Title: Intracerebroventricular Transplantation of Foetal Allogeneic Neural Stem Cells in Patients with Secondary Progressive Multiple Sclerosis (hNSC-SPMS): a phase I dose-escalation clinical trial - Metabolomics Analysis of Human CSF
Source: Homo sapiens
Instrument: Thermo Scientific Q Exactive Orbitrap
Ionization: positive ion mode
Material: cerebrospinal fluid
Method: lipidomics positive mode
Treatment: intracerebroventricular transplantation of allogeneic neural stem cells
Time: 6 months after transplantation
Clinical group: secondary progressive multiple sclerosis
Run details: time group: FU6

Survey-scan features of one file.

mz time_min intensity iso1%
249.1845 0.90 4.0e4 -
391.0125 0.90 2.3e4 -
612.1641 0.90 2.2e4 -
184.1331 0.90 2.2e4 -
431.3150 0.92 7.2e4 -
353.0694 0.92 6.0e4 -
443.2534 0.92 3.7e4 -
225.0716 0.92 2.5e4 -
508.1885 0.92 2.4e4 -
218.0327 0.92 2.0e4 -
349.0003 0.94 6.4e4 -
260.0802 0.94 2.8e4 -
280.9539 0.94 2.8e4 -
489.2242 0.94 2.5e4 -
582.2063 0.94 2.3e4 -
307.0624 0.94 2.1e4 -
188.1279 0.94 1.7e4 -
486.0945 0.97 8.5e4 -
221.0868 0.97 4.0e4 -
160.0453 0.97 3.9e4 -
397.1411 0.97 2.7e4 -
634.1495 0.97 2.5e4 -
457.1984 0.97 2.2e4 -
505.1982 0.97 2.1e4 -
261.1305 0.97 1.9e4 -
242.1234 0.97 1.8e4 -
142.0348 0.99 1.6e5 -
228.2684 0.99 4.7e4 -
301.1404 0.99 4.4e4 -
243.1187 0.99 3.4e4 -
427.0884 0.99 2.6e4 -
651.1219 0.99 1.9e4 -
300.0238 0.99 1.7e4 -
226.1437 0.99 1.5e4 -
179.0762 1.01 4.4e4 -
202.0558 1.01 3.8e4 -
390.0167 1.01 2.4e4 -
185.0591 1.01 1.6e4 -
404.9929 1.03 5.5e4 -
379.1303 1.03 3.2e4 -
503.0843 1.03 2.9e4 -
218.1064 1.03 2.8e4 -
348.0387 1.03 2.3e4 -
381.1666 1.03 1.9e4 -
505.0862 1.03 1.8e4 -
424.2169 1.03 1.6e4 -
413.0727 1.05 2.3e5 31
429.0467 1.05 8.5e4 28
421.2321 1.05 6.3e4 -
569.1918 1.05 2.7e4 -
198.1601 1.05 1.7e4 -
457.3035 1.08 5.3e4 -
487.2798 1.08 5.3e4 -
363.1560 1.08 2.8e4 -
284.2946 1.08 2.4e4 -
364.9785 1.08 1.9e4 -
223.1438 1.08 1.8e4 -
309.2057 1.10 2.6e5 21
487.0916 1.10 1.8e5 39
503.0653 1.10 1.0e5 -
158.0123 1.10 9.6e4 -
244.1028 1.10 9.2e4 -
297.2034 1.10 8.2e4 -
465.1096 1.10 5.9e4 -
385.1191 1.10 5.9e4 -
367.0699 1.10 5.7e4 -
331.1880 1.10 4.6e4 -
448.0991 1.10 4.2e4 -
407.1010 1.10 3.2e4 -
262.1494 1.10 2.8e4 -
449.0965 1.10 2.5e4 -
489.1458 1.10 2.1e4 -
225.1959 1.10 1.9e4 -
322.9894 1.12 4.9e4 -
290.2687 1.12 3.0e4 -
521.1834 1.12 2.7e4 -
148.1330 1.12 2.5e4 -
168.1130 1.12 2.5e4 -
327.0945 1.12 2.4e4 -
286.0783 1.12 2.3e4 -
204.1164 1.12 1.9e4 -
214.1437 1.12 1.6e4 -
264.1716 1.14 3.3e4 -
359.0558 1.16 1.7e5 24
170.1174 1.16 1.0e5 -
137.7192 1.16 8.1e4 -
360.1505 1.16 5.6e4 -
334.1157 1.18 2.3e5 -
398.0835 1.18 1.5e5 -
413.0610 1.18 1.2e5 -
399.0796 1.18 1.1e5 -
247.0116 1.18 8.6e4 -
419.0647 1.18 7.7e4 -
327.2526 1.18 7.6e4 -
200.9964 1.18 4.0e4 -
449.0777 1.18 3.5e4 -
208.0309 1.20 2.9e5 -
343.0888 1.20 2.9e5 -
230.9805 1.20 2.9e5 -
265.0889 1.20 2.9e5 20
267.0341 1.20 2.7e5 -
152.0235 1.20 2.7e5 -
230.9980 1.20 2.6e5 -
472.1022 1.20 2.5e5 -
253.0158 1.20 2.4e5 -
253.9963 1.20 2.4e5 -
153.0032 1.20 2.3e5 -
287.0965 1.20 2.3e5 -
192.9796 1.20 2.3e5 -
194.0297 1.20 2.2e5 -
473.0990 1.20 2.1e5 -
170.0341 1.20 2.1e5 -
133.0132 1.20 2.1e5 -
303.0545 1.20 2.0e5 -
288.0782 1.20 1.9e5 -
193.0500 1.20 1.8e5 -
308.0251 1.20 1.8e5 -
177.1258 1.20 1.8e5 -
254.0138 1.20 1.8e5 -
270.0673 1.20 1.7e5 -
268.0886 1.20 1.6e5 -
289.0755 1.20 1.4e5 -
487.0775 1.20 1.4e5 -
171.0313 1.20 1.3e5 -
208.0395 1.20 1.3e5 -
176.9847 1.20 1.2e5 -
265.0175 1.20 1.2e5 -
308.1162 1.20 1.1e5 -
433.0622 1.20 1.1e5 -
396.0694 1.20 1.1e5 -
272.0472 1.20 1.1e5 -
134.6398 1.20 1.1e5 -
241.0739 1.20 1.1e5 -
290.0579 1.20 9.4e4 -
438.6156 1.20 9.4e4 -
291.0376 1.20 8.3e4 -
273.0271 1.20 8.3e4 -
178.4758 1.20 7.9e4 -
821.1766 1.20 7.8e4 -
330.1271 1.20 7.3e4 -
327.1468 1.20 7.2e4 -
166.0542 1.20 7.2e4 -
234.0065 1.20 7.1e4 -
235.1177 1.20 7.0e4 -
125.1004 1.20 7.0e4 -
291.0556 1.20 6.7e4 -
310.0953 1.20 6.3e4 -
273.0447 1.20 6.3e4 -
221.1172 1.20 5.4e4 -
521.1359 1.20 4.7e4 -
200.0229 1.20 4.5e4 -
139.1228 1.20 3.6e4 -
161.0657 1.22 1.7e5 -
455.2530 1.22 1.3e5 -
397.2004 1.22 1.1e5 -
558.1338 1.22 1.1e5 -
253.1456 1.22 9.6e4 -
449.0498 1.22 9.3e4 -
447.1638 1.22 7.8e4 -
345.0668 1.22 7.7e4 -
263.1336 1.22 6.4e4 -
344.0877 1.22 5.8e4 -
333.0847 1.22 5.3e4 -
505.1773 1.22 4.9e4 -
187.1439 1.22 4.7e4 -
185.1283 1.22 3.4e4 -
435.0544 1.24 2.7e5 25
186.0792 1.24 2.5e5 -
373.2943 1.24 2.3e5 22
140.0017 1.24 2.0e5 -
411.2498 1.24 1.4e5 -
473.0811 1.24 1.2e5 -
397.2920 1.24 9.7e4 -
341.0177 1.24 8.6e4 -
533.1382 1.24 7.4e4 -
596.2017 1.24 6.2e4 -
483.2713 1.24 6.0e4 -
267.0681 1.24 5.5e4 -
201.0627 1.24 4.8e4 -
128.1070 1.24 4.4e4 -
371.3154 1.24 4.3e4 -
205.0858 1.24 4.2e4 -
597.1999 1.24 3.9e4 -
494.1724 1.24 3.8e4 -
146.1174 1.24 3.8e4 -
279.2316 1.24 3.5e4 -
390.3208 1.26 1.4e5 -
431.3473 1.26 1.1e5 -
461.2891 1.28 5.5e4 -
274.2737 1.28 4.7e4 -
288.9917 1.28 4.1e4 -
154.0973 1.31 4.0e4 -
154.0862 1.31 3.7e4 -
202.0558 1.31 2.5e4 -
335.1251 1.33 5.1e4 -
249.1845 1.33 4.3e4 -
521.1830 1.33 3.0e4 -
273.1672 1.33 2.6e4 -
182.0316 1.33 2.3e4 -
286.9963 1.35 3.7e4 -
